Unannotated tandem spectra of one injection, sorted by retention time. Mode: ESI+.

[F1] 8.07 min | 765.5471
133.087|8%, 177.110|9%, 265.245|7%, 309.279|100%, 310.282|41%
311.284|11%, 353.302|9%, 393.213|10%, 741.465|6%, 743.892|5%
748.513|5%, 751.105|5%, 754.192|6%, 761.519|6%, 762.195|6%
762.467|5%, 763.167|7%, 763.830|8%

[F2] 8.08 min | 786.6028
133.086|21%, 146.094|6%, 177.110|13%, 195.124|14%, 199.170|9%
227.204|8%, 240.162|6%, 255.237|19%, 284.180|6%, 309.276|40%
311.294|100%, 312.299|26%, 603.544|7%, 764.102|6%, 769.570|19%
770.571|14%, 784.570|8%, 786.593|65%

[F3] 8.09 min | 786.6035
133.087|10%, 151.092|7%, 171.140|10%, 199.168|6%, 227.199|12%
239.149|15%, 283.177|6%, 309.277|35%, 310.280|6%, 311.295|98%
312.298|29%, 769.567|13%, 770.573|8%, 771.578|6%, 784.190|10%
784.583|6%, 784.850|9%, 786.594|100%

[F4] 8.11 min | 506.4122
131.969|6%, 141.113|5%, 145.088|5%, 168.109|5%, 171.140|6%
187.913|6%, 189.109|10%, 233.132|5%, 251.146|9%, 283.263|100%
284.265|48%, 310.286|7%, 310.830|5%, 339.213|6%, 489.383|16%
490.384|6%, 504.434|15%, 506.407|23%

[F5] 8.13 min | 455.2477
133.082|5%, 142.940|6%, 175.014|5%, 222.924|7%, 239.150|9%
240.239|8%, 352.363|4%, 353.302|11%, 355.312|4%, 453.425|5%
455.242|100%

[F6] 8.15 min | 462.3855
95.093|5%, 161.132|5%, 207.121|5%, 283.263|100%, 284.268|15%
285.266|4%, 310.293|4%, 345.289|7%, 353.285|4%, 445.345|10%
446.353|3%, 460.395|7%

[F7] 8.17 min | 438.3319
101.050|12%, 239.168|12%, 239.248|12%, 255.239|13%, 353.297|22%
354.307|34%, 355.316|16%, 438.328|100%

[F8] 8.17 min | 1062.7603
171.136|33%, 199.171|74%, 200.172|22%, 227.200|100%, 228.201|12%
253.052|8%, 255.229|17%, 309.280|13%, 310.304|9%, 327.205|10%
456.244|8%, 504.349|8%, 858.018|8%, 917.297|8%, 984.681|13%
1024.695|9%, 1046.732|11%, 1060.704|9%

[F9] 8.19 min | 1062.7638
133.087|5%, 171.141|16%, 199.169|46%, 200.173|13%, 227.200|78%
228.211|5%, 255.234|21%, 256.233|7%, 257.142|5%, 309.278|22%
673.453|5%, 989.663|9%, 1011.649|5%, 1034.753|5%, 1046.727|6%
1051.149|5%, 1052.660|5%, 1062.751|100%

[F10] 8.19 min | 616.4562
178.875|42%, 194.913|43%, 227.195|43%, 237.020|47%, 311.295|45%
312.298|100%, 313.301|43%, 314.304|38%, 331.167|45%, 376.733|47%
403.227|40%, 455.248|66%, 520.796|38%, 529.182|38%, 534.198|60%
543.914|53%, 591.361|42%, 614.143|47%

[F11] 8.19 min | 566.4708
133.086|2%, 177.115|3%, 199.172|2%, 200.163|2%, 224.205|2%
229.198|2%, 278.969|2%, 283.165|2%, 311.294|100%, 312.298|29%
313.306|6%, 529.243|2%, 537.290|2%, 549.433|22%, 550.438|13%
551.442|3%, 563.511|2%, 566.462|21%

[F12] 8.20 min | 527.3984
129.976|3%, 133.087|3%, 145.964|3%, 311.294|3%, 313.294|4%
314.291|2%, 318.240|3%, 389.230|3%, 396.211|4%, 407.205|2%
413.238|3%, 449.214|4%, 468.315|2%, 469.202|3%, 479.394|3%
507.419|4%, 525.385|4%, 527.393|100%

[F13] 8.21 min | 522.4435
133.082|3%, 175.033|2%, 185.065|2%, 199.175|3%, 211.204|2%
212.204|2%, 227.201|2%, 256.246|2%, 311.249|2%, 311.294|100%
312.297|36%, 313.299|3%, 314.312|2%, 455.247|3%, 505.412|21%
506.414|10%, 507.413|2%, 522.442|9%

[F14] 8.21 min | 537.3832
171.143|28%, 227.201|50%, 240.239|28%, 241.174|34%, 255.230|25%
283.174|31%, 311.284|31%, 373.256|29%, 413.333|22%, 426.772|31%
455.244|100%, 493.410|28%, 524.423|29%

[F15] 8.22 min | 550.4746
143.998|14%, 162.962|15%, 173.146|14%, 177.106|17%, 196.995|14%
225.001|17%, 308.264|15%, 311.297|100%, 319.223|15%, 413.677|15%
467.195|23%, 468.196|24%, 468.823|17%, 485.209|34%, 486.213|32%
487.210|28%, 506.425|19%, 536.995|15%

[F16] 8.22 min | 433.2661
131.050|3%, 131.071|3%, 133.096|3%, 151.095|3%, 223.150|3%
309.274|3%, 310.283|5%, 311.293|13%, 312.297|10%, 313.302|2%
353.301|100%, 354.304|18%, 355.290|3%, 433.271|2%

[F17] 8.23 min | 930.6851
95.083|4%, 141.114|4%, 171.136|7%, 199.169|54%, 200.171|6%
200.203|5%, 227.201|73%, 228.204|20%, 309.274|9%, 311.296|5%
443.769|4%, 455.239|5%, 913.648|5%, 914.139|8%, 914.647|7%
915.644|7%, 929.128|9%, 930.673|100%

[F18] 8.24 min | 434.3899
95.085|2%, 107.068|2%, 109.106|2%, 133.086|5%, 139.107|2%
151.098|2%, 309.276|2%, 311.242|2%, 311.294|100%, 312.228|2%
312.296|25%, 312.713|2%, 313.299|5%, 353.302|33%, 354.307|16%
355.304|2%, 417.357|3%, 418.358|2%

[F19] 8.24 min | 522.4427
95.087|6%, 130.991|5%, 179.178|6%, 199.169|6%, 221.140|5%
227.202|11%, 228.206|5%, 242.887|6%, 311.293|100%, 312.297|21%
313.299|6%, 433.256|8%, 439.334|7%, 455.244|11%, 505.411|16%
506.406|12%, 520.338|7%, 520.859|6%

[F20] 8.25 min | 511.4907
109.100|5%, 171.138|4%, 199.160|3%, 200.155|3%, 248.067|4%
274.178|3%, 283.185|4%, 299.771|3%, 317.244|3%, 387.246|5%
389.232|4%, 408.420|100%, 409.422|32%, 410.426|5%, 467.191|4%
479.803|3%, 509.332|7%, 511.483|38%

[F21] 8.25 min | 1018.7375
133.083|8%, 134.095|6%, 171.138|34%, 172.141|7%, 199.171|19%
200.169|7%, 227.200|29%, 228.202|6%, 255.232|63%, 256.237|32%
309.285|9%, 935.624|8%, 936.623|9%, 938.625|7%, 949.848|5%
1001.692|8%, 1003.711|9%, 1018.724|100%

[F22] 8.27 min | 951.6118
109.100|5%, 189.043|6%, 233.128|6%, 302.857|5%, 309.281|5%
311.286|6%, 423.386|5%, 455.238|8%, 456.117|6%, 475.459|7%
533.113|6%, 630.382|6%, 803.833|6%, 813.682|5%, 868.450|5%
889.587|6%, 949.059|5%, 951.601|100%

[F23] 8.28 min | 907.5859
155.095|73%, 184.887|52%, 242.847|52%, 255.230|100%, 309.279|78%
321.215|50%, 339.085|52%, 370.224|50%, 416.347|52%, 455.234|57%
459.349|50%, 464.301|57%, 473.302|52%, 650.405|52%, 745.422|52%
826.687|55%, 849.641|52%, 880.626|60%

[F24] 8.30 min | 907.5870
133.088|3%, 171.141|2%, 177.112|2%, 227.205|5%, 255.233|3%
271.194|2%, 309.281|3%, 310.290|2%, 311.312|2%, 421.286|2%
435.777|3%, 759.465|2%, 761.510|2%, 830.034|2%, 848.523|2%
860.798|2%, 904.653|2%, 907.577|100%

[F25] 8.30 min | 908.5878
125.097|6%, 131.073|6%, 133.089|21%, 137.130|7%, 199.164|6%
225.186|7%, 227.202|12%, 255.235|39%, 309.278|13%, 359.267|8%
559.977|8%, 723.996|7%, 735.451|6%, 772.179|8%, 847.578|9%
854.179|7%, 907.011|6%, 908.578|100%

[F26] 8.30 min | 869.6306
95.090|6%, 111.116|6%, 145.083|8%, 171.138|9%, 172.141|9%
177.117|10%, 189.111|14%, 199.170|87%, 200.176|14%, 227.201|100%
228.207|7%, 255.232|42%, 256.230|12%, 271.233|7%, 309.277|25%
789.792|7%, 866.560|8%, 869.618|40%

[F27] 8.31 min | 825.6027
133.085|9%, 171.138|11%, 172.137|6%, 189.107|6%, 199.169|93%
200.169|13%, 227.200|100%, 228.203|11%, 229.207|10%, 231.129|5%
255.233|20%, 271.228|6%, 309.283|8%, 362.258|6%, 371.284|11%
655.100|6%, 813.077|6%, 822.511|10%

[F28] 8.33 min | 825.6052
111.080|5%, 133.090|11%, 171.138|20%, 199.169|83%, 200.173|11%
227.200|100%, 228.205|25%, 233.137|6%, 255.229|37%, 256.242|6%
309.282|14%, 331.255|10%, 415.301|7%, 432.273|5%, 821.540|9%
823.554|6%, 823.896|9%, 825.598|23%

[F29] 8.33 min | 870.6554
109.100|6%, 133.086|13%, 171.138|32%, 172.142|13%, 199.169|41%
200.176|7%, 227.199|45%, 228.204|21%, 255.232|47%, 256.238|13%
309.277|12%, 387.303|13%, 443.334|6%, 719.504|6%, 803.544|6%
826.625|9%, 867.563|6%, 870.651|100%

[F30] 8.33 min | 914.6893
171.137|21%, 199.172|14%, 227.201|16%, 255.232|18%, 256.233|11%
309.279|13%, 310.280|6%, 387.275|7%, 486.196|6%, 660.602|6%
815.692|6%, 847.572|37%, 848.597|7%, 849.586|9%, 870.616|9%
901.635|6%, 911.597|7%, 914.679|100%

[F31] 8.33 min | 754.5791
195.118|9%, 199.170|88%, 200.171|18%, 221.138|10%, 227.201|100%
228.212|12%, 253.036|8%, 309.279|9%, 317.229|12%, 339.328|19%
340.329|11%, 359.263|9%, 453.501|9%, 477.338|10%, 737.543|23%
738.541|13%, 751.487|14%, 752.534|9%

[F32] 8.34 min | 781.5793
171.140|10%, 172.141|7%, 199.170|100%, 200.176|15%, 201.175|7%
227.201|92%, 228.209|19%, 233.135|7%, 255.232|28%, 265.265|6%
309.278|15%, 310.289|6%, 327.251|7%, 359.271|6%, 368.307|8%
393.279|7%, 591.418|9%, 746.449|7%

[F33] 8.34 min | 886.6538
171.137|23%, 172.140|4%, 199.169|17%, 200.172|2%, 221.138|2%
227.200|21%, 228.204|3%, 255.231|51%, 256.236|10%, 257.236|1%
663.397|2%, 747.487|2%, 803.546|3%, 804.550|2%, 869.621|9%
870.621|3%, 871.628|2%, 886.646|100%

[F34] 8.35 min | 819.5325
107.971|4%, 139.109|3%, 199.173|4%, 221.134|3%, 227.201|3%
309.276|14%, 310.285|3%, 361.811|3%, 386.746|3%, 574.374|4%
639.655|3%, 654.961|3%, 676.469|3%, 751.186|3%, 759.532|3%
799.481|3%, 813.086|3%, 819.523|100%

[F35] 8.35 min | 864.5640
171.135|5%, 199.167|4%, 255.201|4%, 255.233|12%, 268.261|3%
309.103|4%, 309.193|4%, 309.283|6%, 352.153|4%, 438.707|4%
458.838|4%, 499.334|4%, 500.275|4%, 593.427|4%, 803.539|7%
804.545|4%, 816.519|5%, 864.552|100%

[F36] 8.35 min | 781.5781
133.086|9%, 171.137|8%, 199.170|87%, 200.173|19%, 215.127|5%
227.199|100%, 228.202|14%, 255.230|11%, 256.239|5%, 271.220|5%
309.277|6%, 331.249|5%, 359.278|8%, 371.278|5%, 389.288|4%
499.259|4%, 777.480|6%, 781.567|9%

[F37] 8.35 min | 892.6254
173.146|25%, 199.170|30%, 227.200|29%, 255.232|73%, 309.275|27%
488.355|26%, 663.391|88%, 719.460|26%, 747.486|90%, 748.480|37%
803.549|59%, 804.548|88%, 805.557|44%, 871.624|41%, 888.516|28%
888.654|100%, 889.658|69%, 890.658|38%

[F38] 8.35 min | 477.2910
97.098|4%, 129.057|5%, 133.077|5%, 143.110|4%, 169.089|4%
272.941|4%, 306.880|5%, 346.864|4%, 353.302|5%, 376.361|6%
377.346|7%, 378.359|5%, 397.328|100%, 398.333|30%, 398.382|5%
399.335|6%, 413.333|5%, 460.295|4%

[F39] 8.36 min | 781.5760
95.085|3%, 133.085|6%, 145.083|4%, 171.137|13%, 199.168|100%
200.172|15%, 201.172|5%, 227.200|71%, 228.204|19%, 233.146|4%
255.232|23%, 256.235|6%, 299.216|4%, 309.278|5%, 343.244|7%
499.267|5%, 587.455|4%, 781.572|13%

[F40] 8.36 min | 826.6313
109.099|6%, 171.138|22%, 172.143|7%, 177.115|5%, 189.110|5%
199.168|51%, 200.173|10%, 227.200|71%, 228.204|12%, 233.138|6%
255.231|45%, 256.232|8%, 309.280|10%, 499.256|6%, 759.522|7%
822.529|5%, 824.587|6%, 826.623|100%

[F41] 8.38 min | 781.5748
133.087|7%, 171.137|53%, 172.141|8%, 177.114|7%, 199.169|89%
200.173|16%, 227.200|100%, 228.203|16%, 233.139|5%, 255.232|44%
256.234|9%, 271.225|5%, 299.223|4%, 309.283|8%, 371.277|4%
543.427|6%, 778.511|4%, 781.566|21%

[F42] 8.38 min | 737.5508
95.085|4%, 128.084|4%, 145.085|8%, 171.138|15%, 199.169|63%
200.172|12%, 227.201|100%, 228.203|20%, 233.143|3%, 255.233|19%
256.230|14%, 309.274|8%, 343.244|4%, 389.298|6%, 532.705|4%
543.427|4%, 588.456|4%, 737.546|14%

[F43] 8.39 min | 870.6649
97.102|42%, 133.087|31%, 143.112|25%, 189.114|26%, 199.169|46%
227.197|29%, 255.234|42%, 296.288|42%, 311.289|41%, 397.328|93%
477.281|34%, 478.282|31%, 499.277|68%, 531.820|24%, 627.893|22%
803.547|100%, 804.545|46%, 867.575|24%

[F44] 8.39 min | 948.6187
128.954|4%, 142.935|4%, 143.107|3%, 228.212|3%, 392.367|5%
393.377|4%, 394.377|4%, 397.328|100%, 398.332|19%, 399.337|5%
473.336|4%, 477.285|38%, 478.288|24%, 479.286|6%, 496.287|3%
499.269|18%, 500.285|3%, 873.612|5%

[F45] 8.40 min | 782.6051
133.084|9%, 171.138|50%, 189.116|7%, 199.169|38%, 200.174|7%
227.201|58%, 228.200|9%, 255.232|60%, 256.235|31%, 257.236|7%
309.277|12%, 327.254|5%, 359.276|5%, 499.258|5%, 543.420|5%
737.539|9%, 739.549|5%, 782.599|100%

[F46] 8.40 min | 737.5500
171.138|15%, 173.143|5%, 189.114|4%, 199.169|100%, 200.172|17%
227.201|93%, 228.202|27%, 243.197|4%, 255.233|28%, 256.232|10%
309.278|6%, 327.252|6%, 359.282|6%, 389.287|5%, 390.297|4%
543.425|6%, 632.483|4%, 737.546|10%

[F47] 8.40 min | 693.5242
133.085|9%, 169.053|6%, 171.136|9%, 189.112|6%, 199.168|88%
201.175|9%, 227.201|100%, 228.206|19%, 255.229|15%, 256.239|9%
309.282|10%, 317.232|9%, 345.276|8%, 361.258|13%, 499.268|7%
499.404|7%, 684.831|6%, 693.515|16%

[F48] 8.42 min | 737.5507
133.086|11%, 145.084|12%, 171.138|51%, 172.144|6%, 189.112|7%
199.169|79%, 200.172|8%, 227.201|100%, 228.203|29%, 255.232|74%
256.234|15%, 309.276|12%, 417.315|6%, 499.270|5%, 543.426|5%
693.510|5%, 734.476|7%, 737.540|18%

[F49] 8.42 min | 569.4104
125.004|6%, 133.086|9%, 227.200|17%, 228.203|11%, 283.266|7%
320.902|6%, 325.194|7%, 457.253|8%, 459.243|6%, 466.240|6%
467.206|6%, 499.275|22%, 528.003|6%, 563.874|6%, 566.457|27%
567.378|6%, 567.464|16%, 569.402|100%

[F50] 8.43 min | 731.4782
171.128|2%, 177.112|2%, 195.116|4%, 283.186|2%, 289.084|2%
296.264|2%, 309.276|3%, 365.268|2%, 375.234|2%, 499.263|4%
531.311|2%, 602.807|2%, 647.524|2%, 707.381|2%, 718.977|2%
722.526|3%, 727.467|2%, 731.470|100%

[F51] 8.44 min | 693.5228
133.082|5%, 171.137|22%, 172.143|3%, 189.109|3%, 199.168|100%
200.173|13%, 227.201|66%, 228.203|13%, 229.212|3%, 230.210|2%
255.232|28%, 256.237|8%, 282.150|2%, 389.287|5%, 499.397|3%
500.280|3%, 543.423|5%, 624.203|2%

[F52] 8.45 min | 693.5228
133.086|6%, 145.087|4%, 171.138|40%, 172.141|12%, 199.169|100%
200.172|13%, 227.200|90%, 228.205|19%, 255.231|52%, 256.234|16%
257.243|4%, 271.193|4%, 333.227|5%, 417.326|5%, 499.280|8%
649.490|6%, 690.456|5%, 693.516|6%

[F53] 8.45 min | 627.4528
122.061|2%, 133.088|5%, 134.088|3%, 177.106|2%, 199.169|3%
200.168|4%, 228.200|3%, 229.214|2%, 284.181|2%, 300.264|2%
309.277|5%, 339.332|5%, 373.257|3%, 501.269|3%, 625.307|2%
625.542|4%, 625.580|3%, 627.445|100%

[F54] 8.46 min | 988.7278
171.130|4%, 195.013|4%, 199.166|9%, 205.000|5%, 211.004|5%
227.201|100%, 228.204|14%, 239.060|4%, 255.234|8%, 283.266|6%
551.386|5%, 843.567|4%, 896.349|4%, 905.608|6%, 906.615|6%
971.685|22%, 972.695|12%, 973.695|7%

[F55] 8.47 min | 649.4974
95.087|4%, 133.085|5%, 171.137|43%, 172.139|6%, 199.169|100%
200.172|11%, 227.199|94%, 228.204|18%, 255.232|39%, 256.235|10%
289.198|4%, 309.276|8%, 317.236|5%, 361.257|7%, 389.293|6%
499.398|9%, 500.402|5%, 543.415|5%

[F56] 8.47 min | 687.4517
133.084|5%, 172.141|3%, 227.199|5%, 263.231|3%, 285.713|3%
309.281|7%, 310.282|6%, 328.210|3%, 414.790|3%, 499.269|4%
502.279|3%, 658.032|4%, 669.460|4%, 684.428|3%, 684.516|2%
684.747|4%, 685.454|3%, 687.444|100%

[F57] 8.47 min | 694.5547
171.138|93%, 172.144|18%, 199.168|58%, 200.172|16%, 207.117|7%
227.199|84%, 228.205|12%, 255.232|100%, 256.235|32%, 283.258|15%
309.280|23%, 388.312|9%, 395.111|9%, 441.368|8%, 499.276|9%
499.394|8%, 563.208|8%, 649.497|8%

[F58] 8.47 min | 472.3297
89.059|2%, 133.085|9%, 150.934|2%, 151.097|17%, 161.102|2%
225.258|2%, 226.132|2%, 227.192|2%, 270.287|2%, 304.159|2%
313.309|4%, 333.317|3%, 375.347|100%, 376.348|26%, 377.351|5%
392.369|9%, 470.814|3%, 472.333|2%

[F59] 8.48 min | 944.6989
151.094|6%, 163.155|6%, 227.200|100%, 228.203|20%, 309.274|8%
375.341|14%, 392.375|10%, 397.329|31%, 472.327|17%, 477.282|19%
499.267|8%, 813.006|5%, 856.538|6%, 892.946|6%, 927.655|17%
928.687|19%, 930.657|5%, 944.687|61%

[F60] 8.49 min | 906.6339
227.200|27%, 283.182|20%, 309.205|15%, 309.281|100%, 310.282|38%
577.160|14%, 705.433|46%, 788.825|15%, 809.728|16%, 812.100|15%
813.534|14%, 833.092|15%, 856.110|16%, 886.643|15%, 902.653|18%
903.648|51%, 904.151|96%, 904.656|41%

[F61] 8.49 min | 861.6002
145.081|2%, 177.117|2%, 227.198|6%, 309.276|9%, 311.287|5%
341.270|3%, 370.794|3%, 499.268|3%, 661.415|6%, 662.423|5%
674.247|3%, 783.479|3%, 838.751|3%, 857.615|3%, 858.648|5%
859.626|3%, 860.033|3%, 861.589|100%

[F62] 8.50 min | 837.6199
133.088|6%, 151.117|5%, 171.137|10%, 199.168|8%, 207.123|6%
227.200|24%, 265.243|7%, 274.264|6%, 284.260|6%, 291.268|9%
309.279|100%, 310.282|27%, 499.264|14%, 692.447|6%, 784.173|6%
835.251|8%, 836.057|9%, 837.611|37%

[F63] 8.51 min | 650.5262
134.095|7%, 145.088|9%, 171.137|82%, 172.143|21%, 199.169|40%
227.200|33%, 228.202|16%, 255.231|71%, 256.235|25%, 303.764|6%
309.275|8%, 326.275|5%, 353.207|5%, 400.270|5%, 417.316|7%
588.421|5%, 605.460|6%, 650.520|100%

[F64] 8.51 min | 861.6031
99.081|3%, 226.192|3%, 227.202|5%, 228.204|4%, 229.204|2%
309.277|9%, 317.163|2%, 327.201|2%, 415.341|2%, 661.412|8%
711.437|2%, 784.009|2%, 817.578|2%, 841.602|3%, 857.649|5%
858.643|4%, 859.657|2%, 861.594|100%

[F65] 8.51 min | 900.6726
133.086|7%, 145.093|4%, 195.126|10%, 199.168|16%, 213.183|10%
227.201|100%, 228.203|28%, 255.229|8%, 283.266|5%, 309.201|4%
309.276|13%, 310.284|5%, 389.289|5%, 734.460|4%, 818.557|6%
883.633|28%, 884.636|12%, 897.675|4%

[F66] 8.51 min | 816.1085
102.068|4%, 131.072|7%, 133.087|6%, 134.088|9%, 177.110|4%
227.201|14%, 309.279|100%, 310.281|22%, 311.285|4%, 353.303|8%
441.358|5%, 663.430|4%, 804.516|4%, 812.555|5%, 812.611|5%
813.215|5%, 814.536|10%, 816.097|55%

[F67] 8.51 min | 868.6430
95.085|15%, 98.966|8%, 109.103|8%, 133.087|9%, 283.259|10%
309.277|48%, 310.285|17%, 327.208|9%, 327.285|16%, 349.320|8%
353.298|9%, 629.464|8%, 811.501|8%, 851.616|10%, 852.620|12%
864.594|10%, 865.593|12%, 868.634|100%

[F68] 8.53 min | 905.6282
221.135|1%, 227.200|5%, 228.203|3%, 229.205|2%, 309.277|3%
543.296|1%, 669.867|1%, 705.432|3%, 706.444|1%, 797.522|1%
822.047|1%, 885.639|2%, 890.086|1%, 901.653|2%, 902.556|1%
902.659|2%, 903.651|2%, 905.618|100%

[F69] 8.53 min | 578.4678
105.038|6%, 171.137|32%, 199.170|77%, 200.173|13%, 227.200|100%
228.205|22%, 255.231|40%, 256.241|8%, 300.788|7%, 301.235|8%
302.240|7%, 309.274|8%, 317.240|9%, 455.364|11%, 456.377|6%
543.427|10%, 561.440|12%, 562.432|13%

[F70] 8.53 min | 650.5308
133.092|9%, 142.934|8%, 144.115|9%, 171.140|19%, 200.175|13%
255.234|33%, 269.103|8%, 309.283|21%, 312.303|10%, 389.308|8%
416.761|9%, 442.388|8%, 506.437|8%, 508.887|9%, 605.457|9%
647.429|9%, 647.925|12%, 650.521|100%

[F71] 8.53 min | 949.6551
171.136|1%, 227.199|5%, 228.206|2%, 283.265|2%, 309.276|4%
310.289|2%, 749.467|3%, 750.466|2%, 847.525|2%, 928.668|2%
929.680|2%, 945.693|4%, 946.693|7%, 946.958|2%, 947.258|2%
947.608|3%, 947.689|4%, 949.644|100%

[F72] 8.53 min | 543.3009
129.988|3%, 172.141|4%, 299.280|4%, 360.192|3%, 395.316|4%
419.366|7%, 420.378|7%, 439.340|7%, 440.348|3%, 461.328|2%
464.430|22%, 465.429|7%, 540.396|5%, 540.466|4%, 541.399|6%
543.296|100%

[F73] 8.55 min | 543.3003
142.938|4%, 227.195|3%, 269.269|3%, 309.274|2%, 317.135|3%
419.373|8%, 420.366|2%, 423.357|2%, 462.414|2%, 464.431|33%
465.433|11%, 466.437|3%, 525.289|3%, 527.282|3%, 540.391|8%
540.436|3%, 541.395|4%, 543.293|100%

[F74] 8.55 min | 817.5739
208.131|2%, 227.200|8%, 265.158|2%, 309.277|12%, 310.285|2%
417.219|3%, 543.302|5%, 617.387|13%, 618.388|4%, 689.250|2%
737.999|2%, 776.595|2%, 796.599|4%, 797.607|2%, 802.492|2%
804.696|2%, 815.571|2%, 817.565|100%

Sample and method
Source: Homo sapiens
Instrument: maXis
Study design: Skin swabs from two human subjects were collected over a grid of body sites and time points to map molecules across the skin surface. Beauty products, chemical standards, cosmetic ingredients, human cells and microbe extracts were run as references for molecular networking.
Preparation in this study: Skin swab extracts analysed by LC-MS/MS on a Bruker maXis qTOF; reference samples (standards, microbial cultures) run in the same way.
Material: skin swab
Title: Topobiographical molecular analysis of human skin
